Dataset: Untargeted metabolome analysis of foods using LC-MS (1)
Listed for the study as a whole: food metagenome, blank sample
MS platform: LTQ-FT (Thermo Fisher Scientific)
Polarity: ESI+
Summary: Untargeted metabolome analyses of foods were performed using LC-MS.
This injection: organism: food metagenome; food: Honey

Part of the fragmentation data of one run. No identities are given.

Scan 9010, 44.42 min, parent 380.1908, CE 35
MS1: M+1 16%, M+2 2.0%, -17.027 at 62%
	[201.0220,3%]
	[309.0822,71%]
	[343.2534,2%]
	[344.3469,18%]
	[345.0255,100%]
	[362.2717,7%]
	[362.8816,51%]

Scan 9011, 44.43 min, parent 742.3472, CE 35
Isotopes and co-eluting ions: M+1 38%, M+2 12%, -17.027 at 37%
	[580.1806,63%]
	[640.5412,42%]
	[724.1187,63%]
	[724.7908,100%]

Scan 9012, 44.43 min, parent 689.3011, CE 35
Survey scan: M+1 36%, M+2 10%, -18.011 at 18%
	[309.1124,32%]
	[343.8939,14%]
	[345.2434,7%]
	[435.2743,26%]
	[453.5284,60%]
	[526.9219,14%]
	[569.1769,18%]
	[635.2428,72%]
	[645.2465,23%]
	[653.2264,15%]
	[670.8811,16%]
	[671.5317,100%]
	[672.2704,13%]

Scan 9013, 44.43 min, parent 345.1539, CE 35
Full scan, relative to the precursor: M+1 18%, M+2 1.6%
	[108.9004,2%]
	[126.9289,5%]
	[128.0965,2%]
	[137.0293,5%]
	[138.0010,3%]
	[145.0099,3%]
	[155.0211,3%]
	[166.1724,10%]
	[182.9821,36%]
	[183.9884,42%]
	[200.8859,24%]
	[201.9444,31%]
	[246.1473,5%]
	[264.1122,2%]
	[274.2121,3%]
	[279.0394,5%]
	[279.8575,3%]
	[282.3285,3%]
	[292.0662,28%]
	[310.1359,31%]
	[328.0402,100%]
	[329.0918,6%]

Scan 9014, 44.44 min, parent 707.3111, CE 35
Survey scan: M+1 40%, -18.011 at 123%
	[328.3595,45%]
	[332.2181,38%]
	[417.3151,31%]
	[463.1524,70%]
	[490.4042,66%]
	[580.2770,56%]
	[582.3975,81%]
	[605.1702,56%]
	[618.5439,97%]
	[647.0223,39%]
	[671.5568,27%]
	[689.2053,100%]
	[704.6503,35%]

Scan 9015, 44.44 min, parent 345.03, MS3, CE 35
	[119.0803,3%]
	[126.9883,10%]
	[134.9928,4%]
	[136.9964,4%]
	[144.7256,4%]
	[164.9974,24%]
	[177.2640,4%]
	[183.0347,100%]
	[200.7807,63%]
	[227.1343,2%]
	[231.0056,5%]
	[245.0982,17%]
	[291.0689,57%]
	[308.4860,12%]
	[309.1323,23%]
	[326.6025,17%]
	[327.2311,100%]

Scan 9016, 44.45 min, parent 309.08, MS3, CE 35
	[118.9825,9%]
	[123.0906,7%]
	[128.9344,7%]
	[135.0165,19%]
	[137.0271,12%]
	[147.1281,18%]
	[148.9249,28%]
	[161.1573,13%]
	[163.0414,38%]
	[165.1336,31%]
	[171.1615,9%]
	[183.1491,37%]
	[184.9880,13%]
	[187.1713,21%]
	[189.0645,8%]
	[198.9345,15%]
	[215.0970,98%]
	[217.1843,10%]
	[219.1224,10%]
	[227.0940,21%]
	[228.7355,10%]
	[233.0829,13%]
	[245.0193,22%]
	[249.3235,9%]
	[255.3096,7%]
	[263.1640,25%]
	[273.2195,21%]
	[291.1054,100%]

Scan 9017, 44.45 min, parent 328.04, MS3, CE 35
	[120.0122,11%]
	[127.0834,4%]
	[136.7988,14%]
	[138.0989,7%]
	[139.0671,6%]
	[141.0472,5%]
	[141.9606,3%]
	[153.0527,3%]
	[155.7598,9%]
	[165.1311,26%]
	[166.0691,11%]
	[170.8489,4%]
	[183.3461,20%]
	[184.1094,10%]
	[187.0891,4%]
	[190.1580,2%]
	[239.0784,13%]
	[246.2726,7%]
	[256.2650,4%]
	[274.0952,10%]
	[278.4440,5%]
	[279.9719,2%]
	[282.4588,7%]
	[292.1893,13%]
	[305.9588,2%]
	[310.1743,100%]

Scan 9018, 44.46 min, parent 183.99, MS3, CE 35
	[93.8382,4%]
	[119.9162,8%]
	[138.0421,20%]
	[147.8938,10%]
	[165.9732,100%]

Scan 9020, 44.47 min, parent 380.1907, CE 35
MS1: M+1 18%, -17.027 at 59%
	[200.8221,3%]
	[309.1020,56%]
	[344.3720,15%]
	[345.0645,100%]
	[362.7851,50%]

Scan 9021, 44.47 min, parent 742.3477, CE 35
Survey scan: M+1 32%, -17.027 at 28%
	[323.0809,14%]
	[349.1141,35%]
	[580.4571,75%]
	[634.9848,17%]
	[683.4081,33%]
	[686.3956,21%]
	[706.5552,78%]
	[714.1447,100%]
	[723.5300,33%]
	[724.8544,33%]
	[727.1962,29%]

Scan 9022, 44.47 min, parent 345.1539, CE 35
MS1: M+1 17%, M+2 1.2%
	[126.9812,9%]
	[128.0643,4%]
	[138.1706,5%]
	[144.9747,2%]
	[155.0199,2%]
	[165.0779,8%]
	[166.0493,18%]
	[182.9645,42%]
	[184.0243,57%]
	[201.0222,15%]
	[202.0462,15%]
	[246.2134,6%]
	[264.1772,2%]
	[274.0421,6%]
	[279.2935,3%]
	[292.1315,33%]
	[310.1396,30%]
	[328.0626,100%]
	[328.8111,2%]

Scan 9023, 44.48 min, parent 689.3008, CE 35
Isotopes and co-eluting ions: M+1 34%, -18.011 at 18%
	[327.1075,8%]
	[345.1495,25%]
	[354.6506,22%]
	[452.2891,18%]
	[468.8890,34%]
	[485.1628,15%]
	[527.0710,60%]
	[542.1752,16%]
	[599.8095,26%]
	[616.2149,8%]
	[635.3102,28%]
	[653.0815,69%]
	[659.6156,34%]
	[671.3659,100%]
	[672.3041,9%]

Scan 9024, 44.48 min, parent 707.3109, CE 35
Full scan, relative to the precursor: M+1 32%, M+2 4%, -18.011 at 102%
	[301.1725,23%]
	[404.0494,81%]
	[449.2767,11%]
	[487.3809,27%]
	[543.2992,41%]
	[545.5982,15%]
	[619.3585,20%]
	[629.3254,14%]
	[647.4737,76%]
	[671.0526,100%]
	[688.4872,17%]

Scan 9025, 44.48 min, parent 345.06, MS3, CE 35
	[108.9056,3%]
	[127.1105,7%]
	[136.8360,6%]
	[141.2159,3%]
	[145.1252,5%]
	[154.8862,6%]
	[165.0355,40%]
	[183.0132,100%]
	[200.8345,55%]
	[245.1804,6%]
	[273.0748,3%]
	[278.2786,3%]
	[279.0220,7%]
	[290.9191,47%]
	[309.1584,35%]
	[327.1287,94%]

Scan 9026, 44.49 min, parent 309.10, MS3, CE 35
	[94.9999,5%]
	[109.0016,13%]
	[123.2276,7%]
	[135.0118,24%]
	[136.9140,40%]
	[145.1346,6%]
	[149.1203,8%]
	[151.0459,6%]
	[154.8716,9%]
	[159.3979,6%]
	[160.9586,16%]
	[163.0494,52%]
	[164.9312,33%]
	[179.0163,10%]
	[180.9054,11%]
	[183.0643,26%]
	[189.0139,17%]
	[199.0977,5%]
	[201.0759,12%]
	[209.2335,19%]
	[215.0696,100%]
	[217.0665,56%]
	[220.7743,14%]
	[227.2473,7%]
	[245.1465,58%]
	[263.1904,11%]
	[273.1060,14%]
	[291.1322,82%]

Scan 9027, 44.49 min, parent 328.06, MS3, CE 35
	[108.7878,3%]
	[109.9885,7%]
	[118.9509,3%]
	[126.8984,11%]
	[127.9858,2%]
	[136.9028,9%]
	[137.9474,3%]
	[146.9778,3%]
	[148.0041,4%]
	[156.0539,3%]
	[164.9707,34%]
	[166.1056,39%]
	[183.0152,46%]
	[183.9786,28%]
	[190.0722,9%]
	[210.6831,6%]
	[221.4787,5%]
	[225.6801,6%]
	[249.9015,3%]
	[255.9424,6%]
	[262.1466,3%]
	[271.8766,4%]
	[280.2037,4%]
	[282.0201,6%]
	[283.9800,4%]
	[292.1097,26%]
	[310.0893,100%]
	[310.7125,6%]

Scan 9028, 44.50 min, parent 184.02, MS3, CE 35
	[119.9107,9%]
	[124.1601,4%]
	[138.1740,6%]
	[166.0614,100%]

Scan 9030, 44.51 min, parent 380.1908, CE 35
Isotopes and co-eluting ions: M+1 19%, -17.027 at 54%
	[201.0321,3%]
	[309.2617,44%]
	[326.8633,2%]
	[345.1562,100%]
	[362.3090,7%]
	[362.9092,41%]

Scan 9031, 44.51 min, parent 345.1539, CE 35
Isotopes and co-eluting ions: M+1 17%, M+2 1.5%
	[108.9937,7%]
	[109.8858,3%]
	[118.9145,4%]
	[126.9594,7%]
	[128.1521,5%]
	[137.0371,5%]
	[145.0220,3%]
	[147.0850,3%]
	[155.9344,6%]
	[165.1129,14%]
	[166.1334,3%]
	[182.9374,45%]
	[183.9997,51%]
	[200.7652,22%]
	[201.9528,26%]
	[207.9367,5%]
	[219.0214,2%]
	[246.1872,12%]
	[262.0308,4%]
	[292.0905,52%]
	[310.1617,27%]
	[319.0922,4%]
	[328.1801,100%]

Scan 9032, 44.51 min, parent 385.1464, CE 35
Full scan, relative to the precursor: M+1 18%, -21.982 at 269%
	[223.1761,45%]
	[265.1447,9%]
	[277.0378,8%]
	[295.0606,29%]
	[325.1012,100%]
	[326.2405,3%]
	[348.9955,7%]
	[366.6779,12%]
	[367.3207,50%]
	[368.2871,3%]

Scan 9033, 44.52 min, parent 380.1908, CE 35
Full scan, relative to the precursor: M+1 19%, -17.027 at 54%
	[291.2596,19%]
	[292.2148,3%]
	[308.7765,3%]
	[310.1145,46%]
	[327.8882,4%]
	[345.1662,11%]
	[346.0152,100%]
	[363.0318,7%]
	[363.9428,42%]

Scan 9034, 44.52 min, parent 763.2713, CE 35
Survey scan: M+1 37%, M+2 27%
	[299.0627,4%]
	[311.2892,3%]
	[341.0318,5%]
	[401.1232,33%]
	[415.0029,4%]
	[439.1097,6%]
	[481.3052,6%]
	[511.3687,6%]
	[541.3563,12%]
	[601.0939,100%]
	[643.1758,15%]
	[662.9750,2%]
	[673.2164,9%]
	[703.3038,44%]
	[745.0862,7%]

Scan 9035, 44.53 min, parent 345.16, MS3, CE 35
	[109.0446,13%]
	[118.8680,6%]
	[127.0339,18%]
	[135.1059,5%]
	[136.8116,3%]
	[147.1697,3%]
	[155.0382,3%]
	[160.9858,5%]
	[163.1317,2%]
	[165.0725,31%]
	[182.9832,94%]
	[201.0597,91%]
	[231.3117,3%]
	[245.2580,10%]
	[263.2271,5%]
	[272.8456,5%]
	[278.9180,15%]
	[290.9193,91%]
	[309.0462,46%]
	[327.1786,100%]

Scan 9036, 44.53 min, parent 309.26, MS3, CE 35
	[99.0825,2%]
	[110.7620,3%]
	[118.9633,5%]
	[128.9195,5%]
	[131.0457,4%]
	[136.8703,11%]
	[146.9376,5%]
	[148.9927,22%]
	[155.0342,5%]
	[161.0513,8%]
	[163.0060,16%]
	[165.0207,23%]
	[183.0351,21%]
	[187.0872,8%]
	[188.7853,3%]
	[197.0023,5%]
	[198.9696,4%]
	[215.1248,63%]
	[217.0603,16%]
	[219.2764,3%]
	[222.9023,3%]
	[233.2728,5%]
	[235.0597,6%]
	[245.2513,8%]
	[255.2428,10%]
	[263.1995,11%]
	[273.1367,7%]
	[291.0686,100%]

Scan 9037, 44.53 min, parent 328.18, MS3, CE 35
	[98.9596,5%]
	[119.1002,12%]
	[119.8203,4%]
	[127.0997,8%]
	[128.0921,3%]
	[137.0493,13%]
	[138.0881,24%]
	[155.2113,15%]
	[164.9654,18%]
	[166.0076,37%]
	[183.0706,42%]
	[184.0326,45%]
	[204.2822,19%]
	[212.1759,4%]
	[215.2725,4%]
	[216.1588,8%]
	[239.2339,3%]
	[246.2084,4%]
	[250.4797,13%]
	[262.3735,2%]
	[270.0293,3%]
	[291.4096,7%]
	[292.0709,14%]
	[310.1771,100%]

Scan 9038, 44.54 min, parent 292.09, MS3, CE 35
	[118.1027,36%]
	[123.9095,20%]
	[202.2195,43%]
	[228.1890,53%]
	[246.2273,25%]
	[256.3268,99%]
	[264.2571,53%]
	[274.2786,100%]

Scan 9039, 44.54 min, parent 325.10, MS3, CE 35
	[124.9918,3%]
	[223.1005,25%]
	[265.0223,100%]
	[298.2391,13%]
	[307.0753,17%]

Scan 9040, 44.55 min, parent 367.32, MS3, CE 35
	[174.7385,4%]
	[223.1480,29%]
	[224.2610,2%]
	[246.7335,2%]
	[264.9462,2%]
	[318.8323,3%]
	[349.2566,100%]
	[350.2858,2%]

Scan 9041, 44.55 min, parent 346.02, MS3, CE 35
	[100.0349,6%]
	[127.0946,12%]
	[128.1029,6%]
	[137.2983,18%]
	[145.8595,19%]
	[164.9258,18%]
	[166.1056,15%]
	[182.3118,12%]
	[182.9391,34%]
	[183.9489,100%]
	[187.0466,15%]
	[292.0565,43%]
	[309.8337,31%]
	[327.3845,7%]
	[328.2274,56%]

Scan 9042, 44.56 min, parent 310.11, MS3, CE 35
	[98.8017,44%]
	[99.7914,62%]
	[109.8293,14%]
	[158.0421,33%]
	[165.8517,18%]
	[178.2146,74%]
	[184.1808,33%]
	[216.0785,43%]
	[218.3464,55%]
	[245.8475,23%]
	[292.1422,100%]

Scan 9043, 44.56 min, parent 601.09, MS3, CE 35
	[238.8218,5%]
	[281.2422,9%]
	[298.9112,15%]
	[311.2238,19%]
	[341.0117,40%]
	[371.3405,7%]
	[401.0404,100%]
	[402.4266,6%]
	[439.2731,28%]
	[481.3380,30%]
	[510.3443,12%]
	[541.3043,19%]

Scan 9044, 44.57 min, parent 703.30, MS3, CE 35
	[235.0744,20%]
	[401.2692,21%]
	[481.4448,29%]
	[541.3593,52%]
	[600.8736,100%]
	[601.7556,13%]
	[642.9773,49%]
	[643.6002,6%]

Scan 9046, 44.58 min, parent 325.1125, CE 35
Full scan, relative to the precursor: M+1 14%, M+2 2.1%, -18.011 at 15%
	[127.0292,3%]
	[144.8770,5%]
	[162.8532,13%]
	[201.1192,3%]
	[212.0455,3%]
	[223.2744,2%]
	[253.0408,6%]
	[268.1144,68%]
	[269.1996,34%]
	[270.9825,16%]
	[288.8409,100%]
	[307.1962,15%]

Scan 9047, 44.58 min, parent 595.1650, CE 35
	[287.1511,100%]
	[353.2283,5%]
	[364.7704,3%]
	[448.8191,23%]
	[469.5748,4%]
	[490.4268,4%]
	[576.3537,10%]
	[577.2089,4%]

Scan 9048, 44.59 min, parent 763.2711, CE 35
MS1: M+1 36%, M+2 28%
	[299.0715,3%]
	[321.2332,6%]
	[329.1494,2%]
	[340.9976,10%]
	[401.2128,38%]
	[435.4457,2%]
	[439.3018,9%]
	[476.2219,2%]
	[481.2271,4%]
	[510.7612,5%]
	[511.5286,3%]
	[541.0941,10%]
	[583.1401,5%]
	[601.2773,100%]
	[614.8739,5%]
	[637.2012,5%]
	[643.2651,13%]
	[673.2640,6%]
	[703.1030,42%]

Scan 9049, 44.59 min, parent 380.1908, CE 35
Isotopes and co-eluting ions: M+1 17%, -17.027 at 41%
	[291.1576,26%]
	[310.0818,50%]
	[321.3327,2%]
	[346.0111,100%]
	[363.3049,16%]
	[363.9452,24%]
	[374.9986,3%]

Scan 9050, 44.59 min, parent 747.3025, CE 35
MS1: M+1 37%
	[357.7766,14%]
	[385.1965,100%]
	[386.4349,13%]
	[405.2629,23%]
	[416.0497,29%]
	[465.1749,14%]
	[477.3707,23%]
	[525.0400,10%]
	[527.1694,7%]
	[544.0779,9%]
	[585.4062,21%]
	[586.2674,95%]
	[633.3666,10%]
	[694.4825,45%]
	[730.6306,81%]

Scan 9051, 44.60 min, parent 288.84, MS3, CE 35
	[145.2127,20%]
	[210.6746,22%]
	[252.7600,100%]
	[271.4962,46%]
	[283.0032,44%]

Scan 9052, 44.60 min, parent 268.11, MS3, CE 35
	[212.0321,100%]
	[252.0708,7%]

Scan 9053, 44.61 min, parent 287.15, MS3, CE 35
	[125.3683,25%]
	[152.9372,46%]
	[188.7725,65%]
	[231.0532,62%]
	[241.0998,65%]
	[242.9588,100%]

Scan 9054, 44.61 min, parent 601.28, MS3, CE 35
	[235.3553,4%]
	[281.1230,2%]
	[295.0569,4%]
	[328.8643,7%]
	[340.9727,65%]
	[371.2536,19%]
	[383.3281,5%]
	[401.2229,100%]
	[439.2395,51%]
	[481.1871,11%]
	[511.0159,12%]
	[541.1611,37%]

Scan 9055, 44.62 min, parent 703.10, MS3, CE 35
	[481.4582,13%]
	[540.9446,82%]
	[601.1089,88%]
	[643.3472,100%]

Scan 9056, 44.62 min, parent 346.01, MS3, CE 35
	[147.2607,9%]
	[166.1615,20%]
	[183.0437,24%]
	[183.9668,100%]
	[200.2017,12%]
	[200.8675,28%]
	[264.3006,29%]
	[292.1039,60%]
	[310.2921,7%]
	[328.1935,17%]

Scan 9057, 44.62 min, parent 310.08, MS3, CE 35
	[135.2047,6%]
	[148.2710,11%]
	[150.0701,7%]
	[160.9934,15%]
	[163.8265,7%]
	[166.2684,7%]
	[182.2424,9%]
	[193.0542,28%]
	[216.2637,35%]
	[217.7600,27%]
	[220.0565,12%]
	[234.1959,25%]
	[243.8631,14%]
	[246.1064,18%]
	[292.0501,100%]
	[292.6960,14%]

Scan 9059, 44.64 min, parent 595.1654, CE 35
	[287.1561,100%]
	[432.4091,6%]
	[448.9094,46%]
	[559.6282,2%]
	[567.5840,2%]
	[576.3665,4%]

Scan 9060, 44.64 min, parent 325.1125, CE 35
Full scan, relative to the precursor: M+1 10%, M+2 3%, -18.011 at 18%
	[129.1552,3%]
	[144.9210,7%]
	[148.9553,4%]
	[189.8319,2%]
	[204.0871,4%]
	[208.0631,4%]
	[222.7751,3%]
	[228.9618,3%]
	[230.7443,3%]
	[240.8075,4%]
	[252.8526,8%]
	[258.9533,15%]
	[268.1731,53%]
	[269.2279,62%]
	[271.0512,35%]
	[282.3399,2%]
	[289.0836,100%]
	[307.0420,13%]

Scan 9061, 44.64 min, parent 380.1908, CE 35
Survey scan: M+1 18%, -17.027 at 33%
	[196.0159,3%]
	[201.2306,2%]
	[291.1346,29%]
	[310.3115,11%]
	[344.3655,12%]
	[346.2266,100%]
	[363.2727,20%]
	[364.0841,18%]

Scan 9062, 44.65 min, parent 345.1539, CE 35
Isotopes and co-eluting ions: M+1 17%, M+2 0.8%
	[120.8922,4%]
	[126.9371,8%]
	[184.9576,55%]
	[201.1319,8%]
	[202.8746,79%]
	[210.2168,2%]
	[214.9731,4%]
	[245.1201,2%]
	[256.1520,4%]
	[265.1427,4%]
	[273.1155,8%]
	[279.7838,2%]
	[280.7230,27%]
	[293.2054,42%]
	[301.2317,6%]
	[311.2215,71%]
	[329.1729,100%]

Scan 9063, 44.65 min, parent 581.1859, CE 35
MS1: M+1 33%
	[229.1420,8%]
	[287.3306,12%]
	[340.9055,10%]
	[347.0192,38%]
	[355.7452,6%]
	[358.9263,7%]
	[374.1575,25%]
	[382.9288,30%]
	[398.9381,23%]
	[401.1400,60%]
	[418.9282,100%]
	[435.0623,12%]
	[442.9772,22%]
	[459.3438,6%]
	[461.0422,42%]
	[491.1725,6%]
	[492.1555,12%]
	[514.3578,8%]
	[518.8184,10%]
	[521.2006,53%]
	[544.4394,9%]
	[545.7214,7%]
	[549.4265,9%]
	[553.4645,23%]
	[563.2447,41%]
	[569.0635,45%]
	[571.5112,16%]
	[573.4775,20%]

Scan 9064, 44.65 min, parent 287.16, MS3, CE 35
	[126.7619,45%]
	[133.0681,8%]
	[152.7139,8%]
	[185.2541,15%]
	[197.0668,9%]
	[213.1358,22%]
	[225.0900,28%]
	[231.3066,39%]
	[241.0728,100%]
	[243.2798,15%]
	[258.3248,18%]
	[269.2597,15%]
